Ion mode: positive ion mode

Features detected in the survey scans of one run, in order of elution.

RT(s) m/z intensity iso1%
156 678.927 1.1e4 -
156 770.397 1.1e4 68
156 925.074 9.8e3 -
156 621.447 9.3e3 -
156 679.354 8.9e3 -
156 791.910 8.6e3 125
156 993.504 7.9e3 -
156 792.412 7.6e3 -
156 709.651 7.4e3 46
156 710.506 7.3e3 -
156 661.345 7.2e3 -
156 621.574 7.0e3 -
156 578.053 6.8e3 -
156 452.729 6.5e3 49
156 777.059 6.4e3 48
156 621.193 6.2e3 66
156 827.751 6.2e3 71
156 679.497 5.9e3 -
156 594.438 5.9e3 -
156 932.265 5.6e3 -
156 993.301 5.6e3 30
156 993.904 5.3e3 -
156 594.185 5.3e3 38
156 925.278 5.3e3 -
156 578.805 5.1e3 -
156 776.888 4.7e3 111
156 924.274 4.6e3 -
156 678.781 4.4e3 -
156 950.486 4.3e3 -
156 834.408 4.3e3 54
156 932.463 4.2e3 -
156 950.291 4.2e3 -
156 932.069 4.0e3 -
156 627.996 3.9e3 -
156 666.340 3.4e3 -
156 587.057 3.2e3 -
156 932.667 3.1e3 -
156 538.429 2.8e3 -
156 545.288 2.7e3 -
156 680.806 2.7e3 71
156 538.284 2.7e3 -
156 715.504 2.6e3 -
157 652.804 2.2e4 65
157 828.090 2.2e4 -
157 710.221 2.0e4 -
157 709.791 1.9e4 -
157 710.366 1.2e4 -
157 792.074 1.1e4 49
157 621.321 9.3e3 -
157 993.704 7.2e3 -
157 594.315 6.8e3 -
157 671.065 5.9e3 -
157 670.922 5.7e3 -
157 594.565 4.6e3 -
157 333.180 4.4e3 42
157 642.481 4.3e3 -
157 782.410 4.3e3 126
157 642.623 4.3e3 -
157 777.388 4.2e3 -
157 671.213 4.0e3 -
157 950.686 4.0e3 -
157 587.185 3.9e3 -
157 749.390 3.8e3 -
157 791.740 3.8e3 71
157 749.226 3.4e3 100
157 448.524 3.4e3 55
157 587.305 3.3e3 -
157 642.768 3.2e3 -
157 834.242 3.1e3 136
157 994.113 3.0e3 -
157 950.083 2.9e3 -
157 671.347 2.8e3 -
157 621.072 2.7e3 -
157 925.083 7.7e3 -
157 782.574 5.9e3 72
157 642.333 4.2e3 -
157 670.784 3.7e3 62
157 745.419 1.8e4 29
157 392.188 8.8e3 41
157 384.206 3.6e3 60
157 609.273 3.2e3 61
157 395.194 2.7e3 -
158 373.214 7.0e3 35
158 457.051 5.2e3 -
158 520.506 5.2e3 -
158 520.705 4.3e3 -
158 609.280 3.4e3 57
158 456.847 9.7e3 -
158 456.647 7.9e3 -
158 570.805 5.7e3 41
158 570.555 5.4e3 81
158 285.203 5.4e3 37
158 520.306 4.2e3 -
158 457.252 3.6e3 -
158 574.495 3.2e3 -
158 650.380 3.1e3 -
158 650.133 2.9e3 89
158 574.695 2.8e3 -
158 457.045 7.0e3 -
158 733.852 4.4e3 -
